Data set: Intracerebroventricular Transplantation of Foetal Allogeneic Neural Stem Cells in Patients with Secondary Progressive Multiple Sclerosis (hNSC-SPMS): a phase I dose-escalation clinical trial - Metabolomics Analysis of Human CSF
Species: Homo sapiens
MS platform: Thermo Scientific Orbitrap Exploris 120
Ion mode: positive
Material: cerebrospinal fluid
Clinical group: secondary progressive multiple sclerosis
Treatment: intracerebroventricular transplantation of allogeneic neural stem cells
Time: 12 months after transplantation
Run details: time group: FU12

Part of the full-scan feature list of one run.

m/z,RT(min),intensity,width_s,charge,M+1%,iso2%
136.0482,0.69,6.5e6,1,1,4,2
144.0655,0.69,1.1e6,2,-,-,-
132.0768,0.70,2.4e7,1,1,4,1
74.0601,0.70,1.4e7,1,-,-,-
121.0721,0.70,4.7e6,1,-,-,-
154.0587,0.70,2.5e6,1,-,-,-
249.1070,0.70,2.1e6,1,-,-,-
181.0083,0.70,2.1e6,1,-,-,-
263.0737,0.70,1.6e6,3,-,-,-
187.0576,0.70,1.0e6,1,-,-,-
215.0161,0.71,5.7e7,1,1,6,1
204.1230,0.71,2.8e7,1,1,10,-
236.9981,0.71,2.4e7,1,1,6,-
241.1546,0.71,5.6e6,1,1,10,-
229.1546,0.71,5.1e6,1,1,11,-
451.0072,0.71,4.2e6,1,-,-,-
429.0251,0.71,4.1e6,1,-,-,-
182.0811,0.71,3.6e6,1,1,9,-
160.1332,0.71,3.3e6,1,-,-,-
258.9800,0.71,3.3e6,1,1,7,-
315.1485,0.71,2.5e6,1,-,-,-
472.9891,0.71,2.1e6,1,-,-,-
230.1863,0.71,1.9e6,1,-,-,-
150.0583,0.71,1.9e6,1,-,-,-
282.1196,0.71,1.7e6,1,-,-,-
218.1386,0.71,1.4e6,1,-,-,-
221.0032,0.71,1.4e6,1,-,-,-
177.0393,0.71,1.4e6,1,-,-,-
247.0424,0.71,1.3e6,1,1,7,-
198.0873,0.71,1.2e6,1,-,-,-
267.0587,0.71,1.2e6,1,-,-,-
384.1151,0.71,1.1e6,1,-,-,-
276.1441,0.71,1.1e6,1,-,-,-
252.9720,0.71,1.0e6,1,-,-,-
137.0458,0.71,1.0e6,1,-,-,-
327.0799,0.71,9.0e5,1,-,-,-
157.0971,0.71,8.6e5,1,-,-,-
132.1019,0.71,1.3e7,1,1,7,-
118.0864,0.71,1.2e7,1,1,5,3
130.0500,0.71,5.1e6,1,1,5,-
169.0356,0.71,4.3e6,1,1,6,-
262.1285,0.71,3.5e6,1,-,-,-
86.0965,0.71,1.6e6,1,-,-,-
159.0277,0.71,1.3e6,1,-,-,-
96.0445,0.71,1.2e6,1,-,-,-
261.0581,0.71,1.1e6,1,-,-,-
178.1338,0.71,1.1e6,1,-,-,-
72.0807,0.71,8.9e5,1,-,-,-
166.0862,0.71,3.9e6,2,1,9,-
181.0528,0.71,1.3e6,3,1,6,-
250.0379,0.71,9.7e5,1,-,-,-
135.0029,0.71,9.3e5,1,-,-,-
403.2327,0.72,4.4e6,87,1,23,-
236.9982,0.79,9.0e5,5,1,6,-
172.9770,0.86,1.6e6,5,-,-,-
169.0356,0.90,2.4e6,1,1,6,-
150.0583,0.90,2.6e6,1,1,5,-
215.0161,0.91,5.5e7,1,1,7,1
210.0609,0.91,3.6e6,1,1,7,-
437.9729,0.91,2.7e6,1,-,-,-
129.0184,0.91,2.0e6,1,-,-,-
137.0459,0.91,1.9e6,1,-,-,-
287.9801,0.91,1.8e6,1,1,9,34
371.1013,0.91,1.8e6,68,1,23,3
438.9810,0.91,1.6e6,1,-,-,-
407.0433,0.91,1.4e6,1,-,-,-
230.9901,0.91,1.0e6,1,-,-,-
175.0237,0.91,1.0e6,1,1,4,-
147.0288,0.91,1.0e6,1,-,-,-
335.9775,0.91,1.0e6,1,1,9,-
166.0533,0.91,8.3e5,1,-,-,-
440.9810,0.91,8.2e5,1,-,-,-
193.0343,0.91,8.0e5,1,-,-,-
153.0407,0.91,1.6e6,1,1,7,-
242.9825,0.91,1.5e6,2,1,6,-
177.1022,0.92,1.0e7,1,1,10,-
182.0811,0.92,5.2e6,2,1,10,-
130.0500,0.92,3.7e6,1,1,6,-
74.0965,0.92,2.2e6,54,-,-,-
331.2844,0.92,1.6e6,67,1,21,-
165.0546,0.92,1.1e6,1,1,11,-
145.0496,0.92,8.8e5,61,1,7,12
250.0380,0.92,8.4e5,2,-,-,-
181.0529,0.94,1.4e6,4,1,6,-
172.9770,0.96,1.6e6,8,1,5,-
132.1020,1.00,7.2e6,8,1,7,-
86.0966,1.00,1.1e6,8,1,4,-
463.1308,1.06,8.2e5,64,-,-,-
232.9801,1.13,9.3e5,7,-,-,-
99.5124,1.27,1.8e6,62,-,-,-
158.9613,1.40,2.7e6,47,-,-,-
90.5260,1.41,8.6e5,60,-,-,-
166.0863,1.47,4.1e6,14,1,10,1
186.9562,1.70,9.6e5,43,-,-,-
384.1151,1.74,3.2e6,1,1,16,-
315.1486,1.75,2.1e6,1,1,13,-
185.1284,1.78,6.1e6,1,1,10,1
207.1104,1.78,4.5e6,1,1,10,-
261.1309,1.78,1.7e6,1,1,12,-
239.1489,1.78,1.1e6,1,1,10,-
178.1338,1.79,9.9e6,1,1,12,-
205.0971,1.79,8.9e6,1,1,12,-
188.0705,1.79,7.2e6,1,1,11,-
181.0720,1.79,9.8e6,1,1,8,-
305.1571,1.79,2.7e6,1,1,11,-
300.2017,1.79,1.7e6,1,-,-,-
283.1751,1.79,1.5e6,1,1,11,-
195.1128,1.79,1.0e6,1,1,10,-
95.0606,1.79,2.9e6,2,1,4,-
344.2279,1.80,3.3e6,1,-,-,-
349.1834,1.80,2.7e6,1,-,-,-
327.2014,1.80,1.3e6,1,-,-,-
247.1441,1.80,1.3e6,1,-,-,-
183.0992,1.80,9.6e5,1,-,-,-
246.1700,1.80,9.4e5,1,-,-,-
388.2542,1.81,3.1e6,1,-,-,-
393.2096,1.81,2.0e6,1,-,-,-
371.2276,1.81,9.4e5,1,-,-,-
432.2804,1.81,1.9e6,1,-,-,-
437.2358,1.81,1.4e6,1,-,-,-
130.1591,1.81,1.4e6,2,1,9,-
476.3068,1.82,1.1e6,1,-,-,-
241.2036,1.83,1.6e6,1,2,36,-
196.0849,1.83,8.2e5,1,-,-,-
195.0876,1.84,5.7e7,1,1,9,-
197.1284,1.84,2.7e6,1,-,-,-
74.0965,1.84,2.7e6,6,-,-,-
202.0475,1.84,1.0e6,1,-,-,-
156.1019,1.85,2.7e6,1,-,-,-
180.1019,1.85,1.3e6,1,-,-,-
372.1586,1.85,2.7e6,1,-,-,-
211.1441,1.87,3.9e6,1,1,14,-
98.5122,1.88,6.0e6,69,-,-,-
171.0992,1.88,3.2e6,1,-,-,-
113.9639,1.89,1.2e6,13,-,-,-
425.2148,1.92,1.7e6,22,-,-,-
112.0181,1.93,8.7e5,19,-,-,-
182.9851,1.94,3.2e6,1,1,6,9
111.0204,1.94,2.4e6,18,-,-,-
141.9587,1.94,1.4e6,1,-,-,-
90.9768,1.94,8.7e5,1,-,-,-
167.0554,1.94,7.1e6,1,1,4,6
149.0449,1.94,5.6e6,1,1,5,7
190.0714,1.94,3.7e6,1,1,6,7
154.9902,1.95,1.5e6,16,1,5,-
110.0202,1.95,8.0e6,16,-,-,-
89.5069,1.95,3.7e6,21,-,-,-
185.1148,1.96,6.2e6,2,1,8,-
163.1329,1.96,1.1e6,2,1,7,-
144.9822,1.97,7.8e6,17,1,4,51
229.1410,1.97,8.7e5,1,1,11,-
114.0735,1.98,1.2e7,1,1,2,4
274.2741,1.98,4.0e6,1,1,17,-
226.1802,2.01,1.8e6,1,-,-,-
244.1907,2.01,1.6e6,1,1,14,-
266.1727,2.01,1.0e6,1,-,-,-
405.2847,2.01,8.0e5,2,1,23,-
387.2742,2.01,9.4e5,2,1,22,-
427.2667,2.02,6.1e6,2,1,23,3
213.1097,2.05,8.6e5,2,1,11,-
343.2956,2.05,1.4e6,1,1,21,-
227.1642,2.06,1.2e6,1,-,-,-
295.2268,2.06,1.9e6,2,1,18,-
776.2329,2.06,1.7e6,8,1,73,52
353.2299,2.07,4.9e6,1,1,20,-
331.2480,2.07,4.1e6,1,1,20,2
299.1102,2.07,2.4e6,1,1,12,-
313.2374,2.07,9.6e5,1,1,19,-
427.2667,2.07,4.9e6,1,1,23,3
405.2848,2.07,1.0e6,1,1,22,-
339.0543,2.07,9.7e5,1,-,-,-
782.1888,2.10,1.4e6,9,1,71,36
781.1883,2.11,2.1e6,10,-,-,-
250.1778,2.11,1.3e6,1,1,13,-
228.1958,2.11,1.2e6,1,1,14,-
213.1461,2.12,1.3e6,1,1,11,-
223.0636,2.12,6.9e7,1,-,-,-
224.0636,2.12,1.4e7,1,1,5,4
226.9514,2.12,1.1e7,1,1,3,1
225.0605,2.12,7.5e6,1,1,6,3
90.9768,2.12,7.5e6,1,-,-,-
182.9851,2.12,4.7e6,1,1,5,7
158.9641,2.12,3.7e6,1,1,14,-
362.9264,2.12,1.7e6,1,1,6,-
141.9586,2.12,1.7e6,1,-,-,-
216.9227,2.12,1.6e6,1,-,-,-
248.0589,2.12,1.5e6,1,1,6,10
430.9139,2.12,1.3e6,1,1,7,-
445.1202,2.12,1.2e6,1,1,25,17
135.0029,2.12,1.2e6,1,-,-,-
294.9389,2.12,1.2e6,1,-,-,-
207.0320,2.12,8.3e5,1,-,-,-
264.0902,2.13,1.1e6,1,-,-,-
263.0562,2.13,7.9e5,1,-,-,-
353.2300,2.14,5.6e6,1,1,19,-
331.2480,2.14,3.1e6,1,1,19,-
295.2269,2.14,1.1e6,1,1,17,-
279.0934,2.14,1.4e6,1,1,18,-
776.2329,2.14,1.1e6,3,1,62,55
437.1936,2.15,2.5e6,1,1,28,-
